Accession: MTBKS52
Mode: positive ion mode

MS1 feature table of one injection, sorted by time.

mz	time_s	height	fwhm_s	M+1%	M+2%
144.981	1091	1.6e1	5	-	-
165.990	1091	6.1e0	5	-	-
338.846	1091	4.8e1	8	-	-
139.962	1091	3.8e1	3	-	-
273.909	1092	8.1e0	4	-	-
101.046	1092	4.1e0	3	-	-
112.960	1093	2.5e1	2	-	-
153.969	1093	1.0e1	4	-	-
258.896	1094	9.3e1	5	-	-
309.850	1094	9.1e0	9	-	-
131.930	1095	1.7e1	7	-	-
163.952	1095	8.1e0	3	-	-
318.810	1095	1.1e1	5	-	-
119.062	1095	3.0e0	5	-	-
287.888	1096	3.0e1	4	-	-
635.641	1096	5.1e0	4	-	-
102.086	1096	4.3e0	5	-	-
414.745	1097	3.2e1	6	-	-
140.967	1097	1.8e1	3	-	-
154.987	1097	5.3e1	4	-	-
259.915	1097	1.4e1	5	-	-
185.921	1097	6.1e0	4	-	-
193.930	1098	8.1e1	3	-	-
111.974	1099	3.4e1	8	-	-
114.966	1099	3.2e1	7	-	-
151.957	1099	1.6e1	5	-	-
144.936	1099	1.1e1	4	-	-
300.911	1099	5.1e0	4	-	-
114.971	1099	4.2e1	13	-	-
117.973	1099	6.8e0	4	-	-
361.817	1099	4.1e0	4	-	-
412.768	1100	7.1e0	5	-	-
200.984	1100	2.7e0	5	-	-
241.879	1100	1.2e1	3	-	-
276.911	1102	1.4e1	3	-	-
101.977	1102	3.0e0	4	-	-
338.847	1102	3.6e1	4	-	-
310.855	1103	2.1e1	4	-	-
112.958	1103	1.7e1	4	-	-
246.864	1103	3.8e1	7	-	-
182.991	1103	3.6e1	5	-	-
110.023	1103	1.5e1	5	-	-
149.023	1104	8.1e0	5	-	-
262.849	1105	5.1e0	5	-	-
163.948	1106	1.1e1	4	-	-
100.502	1106	4.1e0	3	-	-
236.953	1106	7.1e0	4	-	-
146.947	1107	1.5e1	6	-	-
156.971	1107	1.4e1	4	-	-
135.951	1107	1.8e1	3	-	-
143.962	1108	3.9e1	8	-	-
464.771	1108	4.1e0	8	-	-
128.954	1109	5.7e1	16	-	-
139.969	1109	3.7e1	4	-	-
100.937	1109	8.1e0	4	-	-
102.098	1109	5.1e0	6	-	-
186.963	1109	3.8e1	4	-	-
111.973	1109	1.7e1	5	-	-
112.957	1109	1.7e1	4	-	-
140.959	1109	6.1e0	4	-	-
114.960	1110	1.8e1	4	-	-
105.938	1110	3.7e0	5	-	-
130.967	1110	6.7e1	3	-	-
111.020	1110	9.1e0	5	-	-
103.955	1110	4.0e0	6	-	-
101.968	1111	9.1e0	2	-	-
416.733	1111	5.1e0	3	-	-
129.950	1111	5.1e0	5	-	-
118.948	1111	3.6e1	7	-	-
139.964	1111	3.3e1	5	-	-
170.903	1111	8.1e0	2	-	-
191.933	1111	3.0e0	4	-	-
467.783	1113	2.0e0	4	-	-
115.964	1113	9.1e0	8	-	-
140.972	1113	7.9e0	5	-	-
101.983	1113	2.0e0	4	-	-
130.971	1114	6.3e1	9	-	-
105.960	1114	5.8e0	6	-	-
118.943	1114	4.5e1	6	-	-
100.922	1114	7.7e0	4	-	-
699.627	1114	3.0e0	4	-	-
117.937	1115	4.0e1	4	-	-
193.927	1115	3.0e1	9	-	-
102.095	1116	4.1e0	5	-	-
107.954	1116	1.6e1	16	-	-
100.930	1116	7.4e0	5	-	-
235.868	1117	1.1e1	4	-	-
141.002	1117	8.1e0	5	-	-
103.963	1117	3.6e0	3	-	-
111.973	1117	1.4e1	5	-	-
153.945	1117	5.1e0	4	-	-
255.842	1117	3.0e0	5	-	-
142.963	1118	2.3e1	4	-	-
480.696	1118	4.1e0	4	-	-
119.940	1118	2.0e0	3	-	-
172.005	1119	4.1e0	4	-	-
130.968	1120	5.5e1	5	13	-
131.979	1120	6.1e0	6	-	-
176.985	1120	4.1e0	3	-	-
125.965	1120	3.0e0	3	-	-
